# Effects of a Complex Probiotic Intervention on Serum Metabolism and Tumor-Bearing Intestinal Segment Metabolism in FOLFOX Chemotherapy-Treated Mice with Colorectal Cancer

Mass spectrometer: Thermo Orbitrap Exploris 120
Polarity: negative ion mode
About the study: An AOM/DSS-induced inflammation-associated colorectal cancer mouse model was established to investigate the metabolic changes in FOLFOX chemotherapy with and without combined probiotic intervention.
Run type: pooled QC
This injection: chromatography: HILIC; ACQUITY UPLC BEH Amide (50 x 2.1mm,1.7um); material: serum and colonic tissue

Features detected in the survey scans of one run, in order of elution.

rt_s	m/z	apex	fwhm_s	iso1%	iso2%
103	230.024	3.9e5	7	-	-
103	871.421	3.1e5	3	-	-
103	157.061	3.0e5	6	-	-
103	184.385	3.0e5	4	-	-
103	200.032	2.9e5	10	-	-
103	381.145	2.9e5	3	-	-
103	855.452	2.8e5	5	-	-
103	198.016	2.6e5	8	-	-
103	337.118	2.3e5	4	-	-
104	762.539	2.1e6	7	-	-
104	787.593	2.0e6	4	58	-
104	283.986	9.4e5	3	-	-
104	163.060	8.8e5	7	-	-
104	84.951	8.2e5	5	-	-
104	311.221	7.6e5	5	-	-
104	185.021	7.5e5	9	-	-
104	617.270	7.4e5	11	39	-
104	822.508	6.8e5	3	-	-
104	75.008	6.2e5	17	-	-
104	275.102	6.2e5	3	-	-
104	345.169	5.8e5	4	-	-
104	99.008	5.7e5	12	-	-
104	838.481	4.6e5	3	-	-
104	80.391	3.9e5	6	-	-
104	673.525	3.7e5	5	-	-
104	205.028	3.6e5	12	-	-
104	819.491	3.2e5	5	80	-
104	244.081	2.8e5	12	-	-
104	785.575	2.8e5	3	-	-
104	499.245	2.5e5	12	-	-
104	520.245	2.3e5	12	-	-
104	676.234	2.0e5	5	-	-
104	870.676	1.8e5	7	-	-
104	329.151	1.8e5	25	-	-
104	117.928	1.8e5	10	-	-
105	805.604	1.7e6	5	57	-
105	112.985	9.4e5	15	-	-
105	775.593	8.8e5	5	61	-
105	572.347	7.2e5	7	-	-
105	871.687	7.1e5	11	58	-
105	685.524	6.6e5	6	53	-
105	82.172	4.3e5	5	-	-
105	115.003	3.0e5	13	-	-
105	861.548	2.2e5	3	-	-
105	187.884	1.8e5	6	-	-
105	214.027	1.1e6	3	-	-
105	223.075	9.6e5	3	-	-
105	134.060	9.2e5	3	-	-
105	819.537	8.9e5	5	42	41
105	131.034	7.3e5	15	-	-
105	415.159	6.5e5	3	-	-
105	87.045	6.5e5	12	-	-
105	923.592	4.0e5	6	60	-
105	335.100	3.9e5	5	-	-
105	744.562	2.8e5	5	-	-
105	236.104	2.8e5	15	-	-
105	859.555	2.7e5	4	-	-
105	133.050	2.5e5	5	-	-
105	187.018	2.3e5	12	-	-
106	84.731	1.9e6	5	-	-
106	182.075	1.7e6	3	-	-
106	219.058	1.3e6	3	-	-
106	843.580	1.0e6	5	-	-
106	701.411	7.0e5	3	-	-
106	129.055	5.7e5	18	-	-
106	73.029	5.5e5	19	-	-
106	878.599	4.9e5	2	-	-
106	84.396	4.7e5	5	-	-
106	84.843	4.5e5	5	-	-
106	835.510	3.7e5	7	-	-
106	860.559	3.0e5	6	-	-
106	869.671	2.9e5	6	-	-
106	262.092	2.4e5	10	-	-
106	593.271	2.1e5	8	-	-
106	440.176	1.9e5	10	-	-
106	84.507	1.8e5	3	-	-
106	205.159	1.7e5	4	-	-
107	188.092	1.8e6	3	-	-
107	176.038	1.5e6	3	-	-
107	750.537	1.1e6	7	-	-
107	189.058	8.9e5	3	-	-
107	181.086	8.7e5	3	-	-
107	706.443	7.3e5	3	-	-
107	130.087	3.6e5	5	-	-
107	574.344	2.2e5	6	-	-
107	208.060	2.0e5	3	-	-
107	237.060	1.8e5	9	-	-
107	265.118	1.2e6	3	-	-
107	393.263	4.9e5	6	-	-
107	816.572	3.7e5	8	-	-
107	83.063	2.7e5	4	-	-
107	429.239	2.3e5	5	-	-
107	311.167	1.7e5	7	-	-
108	116.928	1.4e6	13	-	-
108	642.425	1.3e6	5	37	37
108	115.039	1.3e6	11	-	-
108	614.452	8.8e5	3	-	-
108	602.451	8.0e5	3	-	-
108	803.587	6.1e5	4	50	-
108	642.482	5.5e5	3	-	-
